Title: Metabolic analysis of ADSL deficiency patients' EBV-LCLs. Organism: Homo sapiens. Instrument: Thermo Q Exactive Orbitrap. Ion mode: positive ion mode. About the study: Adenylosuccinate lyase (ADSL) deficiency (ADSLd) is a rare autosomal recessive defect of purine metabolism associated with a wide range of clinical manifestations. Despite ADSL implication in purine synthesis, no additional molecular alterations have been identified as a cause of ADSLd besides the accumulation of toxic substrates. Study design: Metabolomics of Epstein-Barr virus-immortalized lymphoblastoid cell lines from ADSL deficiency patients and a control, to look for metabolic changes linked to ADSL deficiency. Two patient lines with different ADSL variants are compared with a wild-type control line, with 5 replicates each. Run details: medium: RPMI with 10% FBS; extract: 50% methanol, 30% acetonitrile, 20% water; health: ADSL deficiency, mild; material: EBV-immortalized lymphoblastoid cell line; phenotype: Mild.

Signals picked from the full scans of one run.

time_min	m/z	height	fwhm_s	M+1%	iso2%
14.62	144.102	1.0e6	14	8	-
14.62	87.092	3.2e5	118	-	-
14.62	173.081	1.5e5	60	-	-
14.62	214.107	8.2e4	11	-	-
14.64	621.194	3.6e5	8	-	-
14.66	189.135	1.9e5	13	-	-
14.66	186.124	1.1e5	42	-	-
14.68	98.984	3.9e5	15	-	-
14.68	190.050	1.2e5	328	-	-
14.68	623.192	8.4e4	9	-	-
14.68	205.108	8.1e4	46	-	-
14.73	175.144	4.3e5	15	-	-
14.73	432.280	2.0e5	398	-	-
14.73	141.066	1.4e5	226	-	-
14.73	158.118	1.2e5	27	-	-
14.75	189.179	2.2e5	70	-	-
14.75	255.097	1.7e5	20	-	-
14.75	268.154	8.0e4	203	-	-
14.75	212.109	7.9e4	125	-	-
14.77	276.196	2.9e5	393	-	-
14.81	226.068	1.4e5	113	-	-
14.81	304.212	7.9e4	106	-	-
14.83	98.984	3.6e5	5	-	-
14.85	322.077	4.0e5	9	-	-
14.85	344.058	9.3e4	8	-	-
14.88	147.076	9.8e5	5	-	-
14.88	132.077	7.2e5	5	-	-
14.88	712.647	8.0e4	20	-	-
14.90	217.950	1.7e5	189	-	-
14.90	200.128	1.1e5	385	-	-
14.90	710.651	7.9e4	14	-	-
14.92	98.984	4.2e5	9	-	-
14.92	216.632	9.3e4	14	-	-
14.92	275.208	7.9e4	11	-	-
14.94	178.107	8.8e4	219	-	-
14.94	372.186	8.4e4	68	-	-
14.98	238.898	1.7e5	172	-	-
15.00	405.200	2.2e5	134	-	-
15.05	202.107	1.8e5	397	-	-
15.05	110.060	1.2e5	265	-	-
